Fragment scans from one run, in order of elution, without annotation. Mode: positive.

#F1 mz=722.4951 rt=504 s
strong (>30%): 685.4371 686.4406
medium (5-30%): 495.2624 551.3265 607.3907
weak (<5%): 552.3305 663.4534

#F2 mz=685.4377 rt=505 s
strong (>30%): 685.4377

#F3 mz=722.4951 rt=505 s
strong (>30%): 685.4374 686.4407
medium (5-30%): 495.2620 551.3276 607.3920
weak (<5%): 552.3307 663.4532

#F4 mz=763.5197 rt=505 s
strong (>30%): 101.0375
medium (5-30%): 102.0955 495.2636 496.2735 551.3280 552.3306 607.3875 663.4497 664.4529
weak (<5%): 102.0408

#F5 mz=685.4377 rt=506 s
strong (>30%): 685.4373

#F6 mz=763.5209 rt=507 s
strong (>30%): 101.0383
medium (5-30%): 102.0407 102.0941 495.2619 551.3306 607.3905 608.3953 663.4564
weak (<5%): 194.9834 496.2646 553.3372 609.4019

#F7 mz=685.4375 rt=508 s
strong (>30%): 685.4371

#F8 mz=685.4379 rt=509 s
strong (>30%): 685.4372

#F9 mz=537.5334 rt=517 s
strong (>30%): 282.2646
medium (5-30%): 281.2821 283.2702 299.2941

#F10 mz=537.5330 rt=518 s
strong (>30%): 282.2654
medium (5-30%): 281.2809 283.2670 299.2937

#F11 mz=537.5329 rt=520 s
strong (>30%): 282.2654
medium (5-30%): 281.2819 283.2682 299.2923

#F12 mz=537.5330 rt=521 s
strong (>30%): 282.2651
medium (5-30%): 281.2814 283.2684 299.2933

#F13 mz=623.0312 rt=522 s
strong (>30%): 477.9852 540.0037 558.0182 623.0314
medium (5-30%): 289.9319 290.9237 331.9446 351.9531 353.9426 393.9634 413.9691 415.9637 416.9547 455.9849 457.9775 475.9880 541.0068 559.0198

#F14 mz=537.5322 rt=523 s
strong (>30%): 282.2651
medium (5-30%): 281.2818 283.2682 299.2925
weak (<5%): 256.2470

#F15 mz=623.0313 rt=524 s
strong (>30%): 477.9847 540.0040 558.0150 623.0322
medium (5-30%): 287.9334 291.9257 329.9452 331.9421 333.9337 351.9482 393.9627 413.9688 415.9658 455.9825 475.9891 478.9846 541.0103
weak (<5%): 353.9427

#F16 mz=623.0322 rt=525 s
strong (>30%): 477.9845 540.0043 623.0314
medium (5-30%): 245.9179 289.9335 290.9150 331.9428 353.9479 373.9614 393.9618 413.9696 415.9648 455.9806 457.9732 475.9907 478.9891 541.0124 558.0161

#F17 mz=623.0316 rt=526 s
strong (>30%): 477.9859 540.0059 558.0168 623.0325
medium (5-30%): 274.9192 289.9324 290.9146 311.9345 331.9419 393.9628 395.9599 413.9726 415.9632 455.9810 475.9901 541.0040 602.0204
weak (<5%): 352.9421

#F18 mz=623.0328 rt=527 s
strong (>30%): 477.9858 540.0045 558.0149 623.0313
medium (5-30%): 204.9518 288.9155 289.9283 329.9451 331.9435 333.9405 351.9571 393.9604 411.9753 413.9725 415.9659 455.9809 475.9897 541.0102

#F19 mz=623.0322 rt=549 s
strong (>30%): 477.9844 540.0043 558.0141 623.0312
medium (5-30%): 269.9220 289.9295 331.9436 351.9511 393.9631 413.9702 415.9674 416.9494 455.9848 457.9800 475.9865 541.0064
weak (<5%): 125.9612 290.9124

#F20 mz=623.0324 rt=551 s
strong (>30%): 477.9847 540.0038 558.0129 623.0314
medium (5-30%): 287.9344 289.9273 291.9246 331.9424 351.9511 373.9534 393.9639 413.9677 415.9666 455.9832 457.9779 475.9888 541.0050
weak (<5%): 290.9165

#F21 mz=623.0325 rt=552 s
strong (>30%): 477.9876 540.0035 558.0156 623.0323
medium (5-30%): 269.9221 289.9282 331.9435 351.9521 393.9633 413.9703 415.9650 455.9843 457.9776 475.9898 541.0057
weak (<5%): 274.9203 291.9258 373.9518

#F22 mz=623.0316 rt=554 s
strong (>30%): 540.0047 558.0155 623.0316
medium (5-30%): 200.9302 226.9343 289.9281 290.9131 331.9446 351.9510 353.9435 393.9636 413.9694 415.9669 455.9802 475.9912 477.9855 541.0056
weak (<5%): 478.9791

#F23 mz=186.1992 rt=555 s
strong (>30%): 186.1992
medium (5-30%): 74.0596
weak (<5%): 142.1317

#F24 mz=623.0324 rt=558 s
strong (>30%): 477.9851 540.0048 558.0160 623.0316
medium (5-30%): 125.9620 289.9276 290.9139 331.9407 351.9498 353.9450 393.9625 395.9605 413.9711 415.9651 455.9828 457.9795 475.9906 541.0090

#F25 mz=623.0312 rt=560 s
strong (>30%): 477.9856 540.0046 558.0153 623.0315
medium (5-30%): 125.9613 269.9227 289.9297 329.9472 331.9419 351.9517 393.9626 395.9602 413.9687 415.9642 455.9822 457.9792 475.9894 541.0065

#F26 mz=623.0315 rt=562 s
strong (>30%): 477.9853 540.0033 623.0312
medium (5-30%): 125.9622 287.9326 289.9301 290.9149 329.9462 331.9438 351.9514 393.9623 413.9706 415.9661 455.9835 457.9794 475.9898 541.0048 558.0142

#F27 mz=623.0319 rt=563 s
strong (>30%): 477.9855 540.0040 558.0146 623.0322
medium (5-30%): 269.9234 287.9346 289.9305 290.9132 331.9435 351.9504 393.9628 413.9708 415.9652 455.9832 457.9773 475.9896 541.0056
weak (<5%): 373.9549

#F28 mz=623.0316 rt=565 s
strong (>30%): 477.9846 540.0035 558.0140 623.0314
medium (5-30%): 269.9223 287.9338 289.9288 331.9434 333.9388 351.9495 353.9464 393.9634 413.9700 415.9653 455.9827 457.9793 475.9897 541.0061

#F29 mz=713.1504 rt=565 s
strong (>30%): 86.0611 129.0730 201.1019 231.0617 302.1036 417.1366
medium (5-30%): 159.0654 187.1252 199.1595 229.1010 247.0559 258.0955 284.1469 286.1250 300.1447 399.1252 418.1343 530.2219

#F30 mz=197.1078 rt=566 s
strong (>30%): 132.9306 150.9417 154.0478
medium (5-30%): 70.0278 70.9199 72.8997 98.0259 111.9534 114.9173 116.9411 124.0823 134.9310 142.9269 148.9394 149.9188 152.9422 168.9546 173.9603

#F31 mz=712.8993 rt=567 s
strong (>30%): 86.0606 201.1029 229.1002 231.0622 302.1049 417.1381
medium (5-30%): 129.0733 187.1233 232.0651 243.1269 247.0569 258.0931 274.1072 284.1468 286.1254 300.1427 385.1970 399.1255

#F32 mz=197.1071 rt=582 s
strong (>30%): 132.9297 150.9428 154.0475
medium (5-30%): 70.0265 70.9200 72.8997 90.9117 98.0259 98.9424 114.9165 124.0820 142.9270 153.0395 155.9476 168.9579 169.1087 173.9630 197.1065

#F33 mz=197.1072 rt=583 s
strong (>30%): 132.9303 150.9427 154.0478 197.1066
medium (5-30%): 70.0261 70.9187 72.0425 72.8990 98.0259 98.9418 114.9172 124.0828 142.9264 153.0388 155.9492 168.9538 169.1090 173.9617

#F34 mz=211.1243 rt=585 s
strong (>30%): 70.0260 98.0264 138.0997 154.0479 183.1274 211.1242
medium (5-30%): 86.0612 90.8695 92.9862 114.0599 116.9802 122.9934 130.9722 134.9939 153.0400 155.0519 155.1261 194.0950

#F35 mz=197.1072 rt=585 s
strong (>30%): 70.0260 98.0267 124.0824 132.9296 142.9266 150.9419 154.0481 197.1077
medium (5-30%): 70.9190 72.8991 100.0441 111.9531 114.9163 141.1098 155.9481 168.9551 169.1094 173.9614

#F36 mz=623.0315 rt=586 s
strong (>30%): 477.9853 540.0039 558.0146 623.0311
medium (5-30%): 289.9294 290.9137 331.9429 351.9500 393.9629 413.9691 415.9649 455.9816 457.9784 475.9887 541.0057
weak (<5%): 287.9337 333.9386 353.9449

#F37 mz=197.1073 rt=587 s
strong (>30%): 70.0261 98.0258 124.0824 132.9295 150.9420 154.0477 197.1073
medium (5-30%): 70.9195 72.0417 72.8997 90.9121 98.9426 114.9158 124.9896 141.1116 142.9276 155.9488 169.1094

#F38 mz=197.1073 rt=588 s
strong (>30%): 70.0266 72.8986 98.0262 124.0836 132.9296 150.9426 154.0480 197.1072
medium (5-30%): 70.9200 72.0426 100.0430 111.9540 124.9897 130.9722 142.9275 153.0388 168.9543 169.1091

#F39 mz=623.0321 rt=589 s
strong (>30%): 477.9849 540.0043 558.0151 623.0314
medium (5-30%): 289.9297 331.9430 351.9502 353.9462 393.9625 413.9709 415.9654 455.9827 457.9784 475.9894 541.0059
weak (<5%): 269.9211 290.9154 395.9592

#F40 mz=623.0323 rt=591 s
strong (>30%): 477.9846 540.0039 558.0140 623.0319
medium (5-30%): 269.9210 289.9306 331.9426 351.9504 353.9460 393.9626 413.9708 415.9661 455.9820 457.9791 475.9891 541.0063
weak (<5%): 333.9393 373.9549

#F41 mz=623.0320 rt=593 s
strong (>30%): 477.9850 540.0035 558.0146 623.0309
medium (5-30%): 287.9335 289.9296 290.9136 329.9466 331.9426 351.9501 353.9447 393.9624 413.9695 415.9660 455.9824 457.9783 475.9885 541.0078

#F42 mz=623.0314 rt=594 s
strong (>30%): 477.9851 540.0041 558.0148 623.0319
medium (5-30%): 269.9225 289.9297 331.9427 351.9509 393.9634 413.9698 415.9671 455.9828 457.9789 475.9892 541.0065
weak (<5%): 290.9143 353.9465 395.9599

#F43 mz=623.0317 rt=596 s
strong (>30%): 477.9846 540.0040 558.0150 623.0313
medium (5-30%): 269.9226 287.9335 289.9304 290.9144 331.9428 351.9502 353.9448 393.9628 413.9701 415.9654 455.9826 457.9778 475.9884 541.0045

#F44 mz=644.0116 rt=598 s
strong (>30%): 644.0096
medium (5-30%): 188.9739 197.1066 211.1251 622.0302
weak (<5%): 148.9870

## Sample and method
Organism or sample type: Staphylococcus sp.
Mass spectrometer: impact HD
Preparation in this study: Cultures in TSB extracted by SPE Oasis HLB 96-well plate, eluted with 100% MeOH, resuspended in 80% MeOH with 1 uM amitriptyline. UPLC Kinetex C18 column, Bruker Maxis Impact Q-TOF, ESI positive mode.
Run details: extract: SPE HLB, 100% MeOH elution; material: culture extract of skin isolate; medium: TSB; setting: human skin isolate
Project: Human Skin Microbiome Isolates
MassIVE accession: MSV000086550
